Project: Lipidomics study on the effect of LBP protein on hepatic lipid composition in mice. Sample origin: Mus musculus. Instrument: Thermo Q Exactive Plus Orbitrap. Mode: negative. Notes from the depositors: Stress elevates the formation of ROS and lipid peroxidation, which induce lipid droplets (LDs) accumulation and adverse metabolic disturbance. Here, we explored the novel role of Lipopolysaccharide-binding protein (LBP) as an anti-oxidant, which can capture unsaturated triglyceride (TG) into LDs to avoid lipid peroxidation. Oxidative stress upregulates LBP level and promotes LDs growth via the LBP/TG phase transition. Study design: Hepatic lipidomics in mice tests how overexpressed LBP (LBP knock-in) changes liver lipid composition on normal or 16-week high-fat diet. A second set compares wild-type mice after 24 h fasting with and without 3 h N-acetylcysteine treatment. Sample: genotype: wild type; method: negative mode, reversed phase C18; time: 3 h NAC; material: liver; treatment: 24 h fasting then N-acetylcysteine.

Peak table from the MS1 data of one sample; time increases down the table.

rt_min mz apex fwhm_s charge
3.07 814.2302 1.5e5 12 -
3.07 1409.0895 1.3e5 13 -
3.07 769.5806 1.2e5 11 -
3.07 785.4269 1.2e5 10 1
3.07 659.5265 1.1e5 8 -
3.07 475.1149 1.1e5 8 -
3.07 365.2468 7.5e4 12 -
3.07 228.1601 6.7e4 16 -
3.09 490.1659 7.0e5 11 1
3.09 792.4464 3.7e5 11 1
3.09 419.1535 3.1e5 12 1
3.09 500.2076 2.5e5 11 -
3.09 478.1140 1.4e5 8 -
3.09 417.2136 1.3e5 8 -
3.09 484.2132 1.2e5 14 -
3.09 438.1265 9.7e4 12 -
3.09 471.1453 9.4e4 7 -
3.09 691.5328 6.1e4 7 -
3.09 569.1667 5.4e4 5 -
3.11 351.2540 7.9e5 13 1
3.11 559.3427 5.9e5 15 1
3.11 401.1639 5.6e5 11 1
3.11 552.3673 5.2e5 15 1
3.11 734.5242 4.7e5 8 -
3.11 451.1638 4.1e5 11 1
3.11 253.2170 3.4e5 14 1
3.11 371.2202 3.2e5 11 -
3.11 1410.0876 2.8e5 8 1
3.11 1384.0728 2.4e5 10 1
3.11 709.3990 1.9e5 8 -
3.11 513.3363 1.9e5 15 1
3.11 398.1401 1.8e5 14 1
3.11 1358.0548 1.8e5 7 1
3.11 656.3756 1.7e5 12 -
3.11 696.5587 1.6e5 22 -
3.11 690.3963 1.5e5 11 1
3.11 752.2593 1.5e5 16 -
3.11 433.1909 1.4e5 10 -
3.11 607.4745 1.4e5 10 -
3.11 485.2002 1.3e5 5 -
3.11 501.1783 1.1e5 10 -
3.11 558.1545 1.1e5 8 -
3.11 479.1133 1.0e5 11 -
3.11 439.2091 9.8e4 26 -
3.11 349.2383 9.7e4 14 -
3.11 777.5259 9.3e4 15 -
3.11 851.6018 9.0e4 8 -
3.11 515.1899 8.4e4 10 -
3.11 477.1130 8.1e4 10 -
3.11 1383.0738 7.3e4 10 -
3.11 751.5111 7.1e4 7 -
3.11 271.1913 5.9e4 11 -
3.11 519.1501 5.6e4 8 -
3.13 448.1556 7.6e5 14 1
3.13 752.5110 2.8e5 8 1
3.13 657.3792 1.2e5 8 -
3.13 820.2464 9.2e4 14 -
3.13 631.4014 8.5e4 8 -
3.13 432.1610 8.1e4 12 -
3.13 483.1149 7.1e4 10 -
3.16 778.5271 2.4e5 15 -
3.16 457.2139 6.6e4 14 -
3.16 467.2936 5.6e4 8 -
3.18 732.4063 4.8e5 5 1
3.18 427.1788 1.6e5 11 -
3.18 804.5428 1.5e5 12 -
3.18 602.3494 9.6e4 5 -
3.20 575.3297 3.3e5 7 -
3.20 474.1712 2.9e5 7 1
3.20 577.3268 1.2e5 8 -
3.20 445.1685 9.0e4 5 -
3.22 708.4069 8.1e5 5 1
3.22 682.3911 7.8e5 5 1
3.22 750.4745 5.0e5 11 1
3.22 516.1820 3.3e5 7 1
3.22 903.6322 2.8e5 7 1
3.22 818.4615 2.4e5 11 1
3.22 776.4886 2.2e5 8 1
3.22 877.6163 1.9e5 12 -
3.22 453.3030 1.8e5 11 -
3.22 666.3967 1.6e5 11 -
3.22 481.2068 1.4e5 13 -
3.22 795.5963 1.4e5 11 -
3.22 633.4890 7.2e4 7 -
3.25 786.5561 6.3e5 9 -
3.25 760.5404 6.0e5 11 -
3.25 423.2938 3.4e5 27 -
3.25 1436.1041 2.4e5 17 1
3.25 396.8907 2.4e5 20 -
3.25 384.9353 2.2e5 23 -
3.25 477.1791 2.0e5 12 -
3.25 1463.1218 1.9e5 4 1
3.25 438.2078 1.8e5 24 -
3.25 745.5802 1.7e5 15 1
3.25 377.2725 1.7e5 16 -
3.25 403.2642 1.5e5 26 -
3.25 844.4781 1.3e5 5 -
3.25 459.1157 1.2e5 13 -
3.25 396.1557 8.7e4 20 -
3.25 464.8785 7.5e4 37 -
